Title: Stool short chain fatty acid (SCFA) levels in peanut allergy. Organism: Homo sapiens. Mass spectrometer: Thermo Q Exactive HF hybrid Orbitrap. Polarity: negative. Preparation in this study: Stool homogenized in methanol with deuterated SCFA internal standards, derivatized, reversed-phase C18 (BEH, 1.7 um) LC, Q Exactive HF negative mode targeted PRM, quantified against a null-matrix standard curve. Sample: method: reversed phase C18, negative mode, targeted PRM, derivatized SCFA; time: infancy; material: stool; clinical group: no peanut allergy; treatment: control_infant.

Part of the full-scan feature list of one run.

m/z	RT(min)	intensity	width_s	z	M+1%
248.900	4.32	6.2e3	2	-	-
237.925	4.33	1.9e4	89	-	-
298.105	4.33	1.2e4	4	-	-
283.930	4.33	1.0e4	23	-	-
241.914	4.33	7.2e3	2	-	-
316.849	4.33	1.0e4	30	-	-
236.001	4.33	1.0e4	19	-	-
446.767	4.33	9.7e3	24	-	-
358.820	4.33	1.1e4	29	-	-
191.019	4.33	8.9e3	4	-	-
214.048	4.33	8.5e3	6	-	-
377.858	4.33	6.2e3	4	-	-
232.859	4.34	7.1e3	3	-	-
355.856	4.34	6.4e3	7	-	-
310.888	4.34	6.1e3	3	-	-
399.920	4.34	1.5e4	31	-	-
179.892	4.34	1.0e4	28	-	-
223.918	4.34	8.6e3	21	-	-
191.018	4.34	7.0e3	3	-	-
264.889	4.34	6.4e3	2	-	-
339.909	4.35	2.3e4	56	-	-
289.024	4.35	1.3e4	4	-	-
341.906	4.35	9.1e3	35	-	-
308.875	4.35	7.7e3	4	-	-
236.999	4.35	6.7e3	13	-	-
390.875	4.35	6.5e3	2	-	-
232.915	4.35	2.4e4	9	-	-
194.933	4.35	8.3e3	13	-	-
252.884	4.35	8.3e3	3	-	-
180.923	4.35	7.7e3	4	-	-
255.882	4.35	6.8e3	5	-	-
255.951	4.35	6.4e3	5	-	-
225.008	4.36	1.1e4	4	-	-
227.901	4.36	1.0e4	19	-	-
297.846	4.36	8.3e3	7	-	-
254.917	4.36	8.2e3	3	-	-
267.953	4.36	7.0e3	7	-	-
445.832	4.36	6.8e3	4	-	-
278.854	4.36	8.8e3	15	-	-
248.887	4.36	8.0e3	6	-	-
253.904	4.36	7.9e3	7	-	-
236.944	4.36	6.5e3	5	-	-
235.851	4.37	1.1e4	81	-	-
174.914	4.37	8.5e3	23	-	-
298.941	4.37	8.3e3	15	-	-
375.863	4.37	8.3e3	13	-	-
327.860	4.37	7.6e3	5	-	-
154.896	4.37	6.9e3	3	-	-
255.919	4.37	6.0e3	5	-	-
211.908	4.37	5.8e3	7	-	-
323.137	4.38	1.3e4	4	-	-
161.045	4.38	9.5e3	28	-	-
354.836	4.38	7.6e3	12	-	-
258.819	4.38	7.2e3	3	-	-
354.859	4.38	7.0e3	13	-	-
176.817	4.38	6.7e3	12	-	-
345.865	4.38	9.0e3	42	-	-
191.019	4.38	8.5e3	4	-	-
157.931	4.38	8.1e3	20	-	-
488.829	4.39	1.7e4	66	-	-
433.872	4.39	1.4e4	25	-	-
283.954	4.39	1.2e4	78	-	-
180.862	4.39	6.8e3	1	-	-
329.938	4.39	5.7e3	4	-	-
353.857	4.39	1.2e4	5	-	-
359.853	4.39	1.0e4	9	-	-
359.872	4.39	1.0e4	30	-	-
321.912	4.39	1.1e4	59	-	-
166.943	4.39	7.4e3	3	-	-
264.935	4.39	6.7e3	8	-	-
209.929	4.39	6.7e3	6	-	-
285.927	4.39	6.5e3	3	-	-
218.982	4.40	9.6e3	38	-	-
248.900	4.40	6.5e3	3	-	-
241.914	4.40	5.8e3	2	-	-
331.177	4.40	7.9e3	2	-	-
159.886	4.40	6.9e3	3	-	-
216.872	4.41	1.6e4	20	-	-
285.171	4.41	1.5e4	4	-	-
355.894	4.41	8.2e3	12	-	-
197.043	4.41	8.0e3	2	-	-
162.933	4.41	6.2e3	5	-	-
301.919	4.41	2.8e4	99	-	-
216.869	4.41	1.7e4	44	-	-
193.815	4.41	1.4e4	32	-	-
177.865	4.41	1.2e4	72	-	-
194.905	4.41	8.7e3	29	-	-
156.925	4.41	8.2e3	4	-	-
222.906	4.41	6.3e3	4	-	-
155.873	4.41	5.9e3	5	-	-
235.863	4.42	3.1e4	2	-	-
223.902	4.42	3.0e4	78	-	-
208.837	4.42	2.4e4	55	-	-
304.918	4.42	1.8e4	76	-	-
310.888	4.42	8.1e3	4	-	-
272.925	4.42	7.2e3	20	-	-
188.907	4.42	7.0e3	12	-	-
266.924	4.42	6.6e3	9	-	-
163.846	4.42	1.4e4	44	-	-
202.929	4.42	1.4e4	35	-	-
172.831	4.42	8.8e3	9	-	-
172.867	4.42	7.3e3	7	-	-
205.892	4.42	7.1e3	20	-	-
232.859	4.42	5.9e3	2	-	-
403.879	4.43	1.4e4	49	-	-
350.148	4.43	1.2e4	3	-	-
308.875	4.43	8.6e3	2	-	-
273.885	4.43	7.4e3	11	-	-
203.879	4.43	6.3e3	8	-	-
269.982	4.43	6.2e3	9	-	-
382.839	4.43	5.8e3	4	-	-
174.828	4.44	1.0e4	8	-	-
230.914	4.44	7.4e3	14	-	-
239.123	4.44	7.1e3	5	-	-
236.858	4.44	6.8e3	5	-	-
258.819	4.44	5.8e3	3	-	-
201.802	4.44	2.4e4	52	-	-
208.825	4.44	7.4e3	3	-	-
297.846	4.44	6.8e3	3	-	-
211.918	4.44	6.6e3	2	-	-
228.903	4.44	6.0e3	4	-	-
239.129	4.44	6.0e3	2	-	-
161.849	4.45	1.6e4	42	-	-
287.913	4.45	1.3e4	36	-	-
353.857	4.45	1.2e4	4	-	-
218.866	4.45	9.2e3	49	-	-
228.964	4.45	8.8e3	18	-	-
291.008	4.45	8.7e3	27	-	-
366.870	4.45	8.6e3	15	-	-
323.901	4.45	8.6e3	43	-	-
202.997	4.45	8.1e3	17	-	-
267.953	4.45	6.7e3	7	-	-
229.901	4.45	5.7e3	3	-	-
181.838	4.45	8.1e3	3	-	-
254.917	4.45	7.8e3	8	-	-
173.944	4.45	6.8e3	10	-	-
211.914	4.45	5.9e3	3	-	-
159.938	4.46	9.8e3	27	-	-
175.930	4.46	6.4e3	3	-	-
219.931	4.46	1.5e4	41	-	-
228.909	4.46	8.3e3	23	-	-
198.808	4.46	6.5e3	3	-	-
276.880	4.46	6.5e3	7	-	-
379.840	4.46	6.2e3	3	-	-
154.014	4.46	5.9e3	4	-	-
353.858	4.46	1.4e4	4	-	-
180.923	4.46	7.9e3	3	-	-
222.984	4.46	7.1e3	3	-	-
207.784	4.46	6.9e3	15	-	-
190.921	4.46	6.7e3	8	-	-
191.867	4.47	6.7e3	5	-	-
199.936	4.47	7.0e3	12	-	-
416.847	4.47	6.4e3	2	-	-
191.931	4.48	1.0e4	5	-	-
232.915	4.48	2.1e4	10	-	-
257.847	4.48	6.8e3	1	-	-
418.847	4.49	9.4e3	32	-	-
327.860	4.49	6.2e3	3	-	-
317.007	4.49	5.6e3	4	-	-
187.038	4.49	7.3e3	4	-	-
276.922	4.49	6.7e3	2	-	-
227.901	4.50	8.2e3	5	-	-
351.901	4.50	7.5e3	10	-	-
209.929	4.50	7.0e3	4	-	-
355.856	4.50	8.4e3	8	-	-
333.930	4.50	6.4e3	2	-	-
168.989	4.50	5.7e3	16	-	-
243.018	4.50	1.2e4	2	-	-
290.024	4.50	1.1e4	3	-	-
273.017	4.50	1.0e4	12	-	-
198.808	4.50	8.0e3	11	-	-
200.933	4.50	6.9e3	12	-	-
445.832	4.50	6.6e3	6	-	-
341.936	4.50	6.3e3	2	-	-
411.855	4.50	5.8e3	4	-	-
278.995	4.51	8.8e3	2	-	-
191.929	4.51	8.0e3	9	-	-
174.828	4.51	7.4e3	5	-	-
226.007	4.51	6.6e3	2	-	-
492.806	4.51	6.5e3	8	-	-
188.951	4.51	6.4e3	8	-	-
181.838	4.51	7.5e3	17	-	-
252.884	4.51	6.7e3	8	-	-
155.873	4.51	5.7e3	2	-	-
210.834	4.52	8.5e3	29	-	-
259.934	4.52	6.7e3	8	-	-
157.862	4.52	6.4e3	3	-	-
191.019	4.52	6.1e3	4	-	-
293.885	4.52	3.1e4	86	-	-
443.866	4.52	1.1e4	5	-	-
214.048	4.52	6.4e3	12	-	-
340.860	4.52	5.6e3	3	-	-
302.067	4.53	9.0e3	3	-	-
255.026	4.53	7.7e3	9	-	-
369.862	4.53	7.0e3	1	-	-
379.840	4.53	6.8e3	5	-	-
312.095	4.53	6.2e3	5	-	-
273.885	4.53	5.9e3	9	-	-
276.992	4.53	7.5e3	13	-	-
209.929	4.53	6.9e3	3	-	-
